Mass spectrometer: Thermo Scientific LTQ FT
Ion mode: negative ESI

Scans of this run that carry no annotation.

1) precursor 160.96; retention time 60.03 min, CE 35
#,m/z (Th),intensity
1,72.91,6.2
2,88.79,4.5
3,113.13,8.4
4,114.71,6.3
5,124.91,57.4
6,160.88,100.0

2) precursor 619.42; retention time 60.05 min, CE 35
#,m/z (Th),intensity
1,255.20,16.6
2,350.26,15.6
3,353.04,15.3
4,354.97,40.3
5,398.07,15.8
6,462.64,29.0
7,464.59,20.3
8,549.94,53.8
9,550.71,100.0
10,551.68,84.3
11,552.97,40.1
12,571.23,15.2
13,572.09,20.2
14,572.78,68.7
15,573.71,51.5
16,574.48,54.1
17,576.44,35.5
18,600.21,17.2

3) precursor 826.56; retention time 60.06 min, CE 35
#,m/z (Th),intensity
1,764.35,17.4
2,766.30,100.0
3,767.32,26.3
4,779.05,2.0
5,780.11,2.2

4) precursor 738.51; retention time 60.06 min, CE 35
#,m/z (Th),intensity
1,279.17,100.0
2,280.24,13.8
3,476.06,12.2
4,477.27,3.7
5,669.06,6.5
6,670.31,2.6
7,671.15,2.6
8,690.84,2.6
9,691.72,4.1
10,693.16,2.2

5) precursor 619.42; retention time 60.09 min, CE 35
#,m/z (Th),intensity
1,276.93,16.0
2,350.37,20.5
3,355.09,13.4
4,391.22,19.2
5,464.80,24.0
6,482.50,31.2
7,505.74,11.1
8,508.57,14.1
9,535.75,18.9
10,549.73,15.5
11,550.66,100.0
12,551.77,35.2
13,552.69,19.5
14,562.76,22.6
15,571.78,14.5
16,572.86,46.8
17,573.84,92.6
18,575.95,12.2

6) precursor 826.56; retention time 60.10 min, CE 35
#,m/z (Th),intensity
1,279.16,2.2
2,757.74,2.3
3,764.34,10.4
4,766.29,100.0
5,767.32,26.0
6,778.08,2.2
7,778.91,2.8
8,780.09,2.2

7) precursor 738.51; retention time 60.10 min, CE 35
#,m/z (Th),intensity
1,279.22,100.0
2,280.30,18.0
3,458.40,3.5
4,476.20,14.6
5,477.21,2.0
6,600.47,3.5
7,602.41,2.1
8,630.90,2.4
9,668.79,7.8
10,670.69,2.0
11,671.47,2.2
12,690.34,2.6
13,691.64,2.7
14,692.95,8.7

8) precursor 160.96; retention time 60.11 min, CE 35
#,m/z (Th),intensity
1,89.11,2.5
2,115.80,2.8
3,116.89,2.2
4,124.89,58.7
5,125.98,1.5
6,126.96,1.8
7,131.18,2.2
8,142.07,3.1
9,143.19,3.1
10,160.93,100.0

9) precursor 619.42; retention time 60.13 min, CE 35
#,m/z (Th),intensity
1,307.95,11.2
2,352.79,10.1
3,367.80,9.6
4,376.89,10.0
5,390.91,10.4
6,395.80,15.3
7,447.34,13.6
8,461.26,22.2
9,462.91,14.9
10,464.85,42.4
11,550.59,91.7
12,551.67,11.6
13,552.72,27.3
14,571.51,14.0
15,572.92,20.9
16,573.94,100.0
17,574.65,21.8
18,598.95,12.3

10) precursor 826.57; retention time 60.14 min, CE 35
#,m/z (Th),intensity
1,764.21,15.7
2,765.32,8.9
3,766.30,100.0
4,767.38,25.9
5,779.73,2.1

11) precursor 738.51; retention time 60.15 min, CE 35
#,m/z (Th),intensity
1,279.23,100.0
2,280.34,14.1
3,476.23,17.0
4,477.27,2.7
5,668.84,6.8
6,690.33,3.2
7,691.04,2.1
8,692.23,2.8
9,693.17,3.5

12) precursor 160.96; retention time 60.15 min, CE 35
#,m/z (Th),intensity
1,81.06,1.3
2,88.86,3.3
3,99.13,1.7
4,100.85,1.3
5,113.29,1.8
6,116.82,4.8
7,124.92,43.4
8,126.03,2.7
9,129.91,2.0
10,131.11,6.3
11,142.84,3.4
12,160.93,100.0

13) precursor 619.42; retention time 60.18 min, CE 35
#,m/z (Th),intensity
1,219.08,23.4
2,255.30,10.7
3,350.26,32.3
4,353.01,23.4
5,375.10,16.8
6,447.26,53.3
7,481.73,15.0
8,482.81,10.6
9,483.93,16.2
10,543.13,10.6
11,549.81,34.7
12,550.63,100.0
13,551.66,82.1
14,552.67,19.5
15,565.27,12.9
16,571.89,25.1
17,572.79,37.2
18,573.83,84.6

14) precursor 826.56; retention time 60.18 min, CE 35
#,m/z (Th),intensity
1,764.25,12.6
2,766.24,100.0
3,767.43,25.0
4,779.05,2.1

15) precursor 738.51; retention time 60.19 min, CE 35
#,m/z (Th),intensity
1,279.19,100.0
2,280.31,15.4
3,476.33,16.2
4,630.87,2.8
5,668.67,6.1
6,669.99,3.6
7,670.98,3.1
8,691.03,2.7
9,692.21,2.6
10,693.10,3.1
11,720.39,2.1

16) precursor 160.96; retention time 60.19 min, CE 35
#,m/z (Th),intensity
1,72.86,2.2
2,78.77,3.4
3,101.16,2.0
4,112.92,4.6
5,114.77,2.8
6,116.78,3.0
7,117.91,2.9
8,124.87,70.7
9,126.43,2.1
10,131.13,9.9
11,132.96,1.4
12,134.04,2.1
13,143.79,1.6
14,160.85,100.0

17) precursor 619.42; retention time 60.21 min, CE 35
#,m/z (Th),intensity
1,255.06,10.7
2,349.72,15.0
3,350.81,10.9
4,353.29,11.1
5,398.89,19.2
6,462.76,18.0
7,464.73,26.5
8,478.78,11.8
9,484.07,18.6
10,528.16,27.1
11,534.75,13.6
12,550.07,24.9
13,550.78,74.0
14,551.81,56.3
15,552.65,21.4
16,572.81,43.0
17,573.92,100.0
18,601.48,20.4

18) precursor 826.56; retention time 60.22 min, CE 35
#,m/z (Th),intensity
1,764.30,13.4
2,765.38,10.6
3,766.32,100.0
4,767.37,33.8
5,769.77,2.0

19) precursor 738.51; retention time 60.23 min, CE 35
#,m/z (Th),intensity
1,279.16,100.0
2,280.19,13.6
3,476.24,13.5
4,477.26,2.4
5,669.19,5.8
6,670.29,5.7
7,671.38,2.7
8,678.33,2.3
9,691.30,3.4
10,692.53,3.6
11,719.16,2.0

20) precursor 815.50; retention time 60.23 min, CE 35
#,m/z (Th),intensity
1,537.18,33.0
2,538.22,4.9
3,555.31,2.3
4,559.25,100.0
5,560.30,16.9
6,577.28,2.6
7,592.68,2.1
8,593.59,3.4
9,660.57,2.0
10,746.17,4.3
11,766.32,5.3
12,767.58,5.1
13,768.33,6.8
14,769.02,3.1
15,769.73,2.1

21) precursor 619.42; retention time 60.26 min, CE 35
#,m/z (Th),intensity
1,287.11,14.6
2,350.21,16.9
3,356.08,15.3
4,462.67,17.7
5,464.87,29.1
6,482.97,16.9
7,535.06,16.1
8,549.86,46.5
9,550.77,100.0
10,551.83,49.9
11,552.75,28.2
12,571.60,17.0
13,572.79,39.1
14,573.87,80.2
15,574.78,14.0
16,575.55,23.2
17,581.30,24.7
18,602.90,14.5

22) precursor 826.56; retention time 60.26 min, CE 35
#,m/z (Th),intensity
1,757.23,2.1
2,758.18,2.8
3,764.24,16.9
4,766.22,100.0
5,767.29,27.4
6,779.30,2.8

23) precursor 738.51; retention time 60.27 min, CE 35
#,m/z (Th),intensity
1,279.15,100.0
2,280.28,13.9
3,476.16,19.0
4,631.92,2.1
5,668.87,8.6
6,670.73,3.8
7,691.47,3.8
8,692.94,2.9
9,694.04,2.3
10,718.78,3.7

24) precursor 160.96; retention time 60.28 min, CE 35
#,m/z (Th),intensity
1,73.05,2.0
2,96.90,6.2
3,113.00,1.8
4,115.80,2.1
5,116.96,1.6
6,124.96,22.0
7,125.97,7.6
8,141.13,3.4
9,142.01,3.6
10,146.10,1.8
11,160.91,100.0

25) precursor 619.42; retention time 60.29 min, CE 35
#,m/z (Th),intensity
1,350.26,18.5
2,353.00,38.1
3,354.20,14.3
4,392.86,16.9
5,447.19,14.5
6,462.87,13.6
7,464.83,24.6
8,528.12,10.0
9,549.94,18.1
10,550.72,100.0
11,551.77,60.3
12,552.68,25.8
13,571.83,32.6
14,572.56,25.2
15,573.81,82.4
16,577.08,29.9
17,599.98,12.1
18,602.11,9.6

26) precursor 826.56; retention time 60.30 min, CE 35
#,m/z (Th),intensity
1,764.34,11.7
2,766.25,100.0
3,767.37,31.2
4,778.96,2.6
5,780.21,3.0

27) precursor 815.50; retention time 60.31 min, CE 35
#,m/z (Th),intensity
1,282.89,2.2
2,537.27,37.1
3,538.30,2.4
4,559.16,100.0
5,560.19,30.6
6,577.32,4.4
7,595.21,2.2
8,636.77,3.0
9,745.58,9.2
10,746.75,3.3
11,747.71,2.1
12,756.40,9.5
13,764.36,2.2
14,766.40,7.8
15,767.60,6.4
16,768.75,7.6
17,769.42,2.2
18,771.19,2.5

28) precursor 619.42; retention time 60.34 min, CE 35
#,m/z (Th),intensity
1,255.32,14.3
2,352.99,15.0
3,354.93,20.2
4,391.33,13.3
5,462.63,29.9
6,464.74,57.3
7,482.79,35.5
8,483.82,15.6
9,530.73,14.2
10,550.73,69.6
11,551.86,100.0
12,552.78,33.4
13,572.31,60.7
14,573.50,55.0
15,574.17,26.9
16,599.54,13.7
17,600.87,13.9
18,602.14,13.4

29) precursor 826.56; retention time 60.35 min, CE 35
#,m/z (Th),intensity
1,756.29,2.6
2,764.37,12.5
3,765.55,9.9
4,766.37,100.0
5,767.32,26.4
6,781.17,2.3

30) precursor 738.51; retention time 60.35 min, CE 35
#,m/z (Th),intensity
1,279.14,100.0
2,280.31,17.0
3,476.11,14.8
4,477.20,3.2
5,669.04,3.5
6,670.05,5.9
7,693.10,3.0
8,694.08,2.3
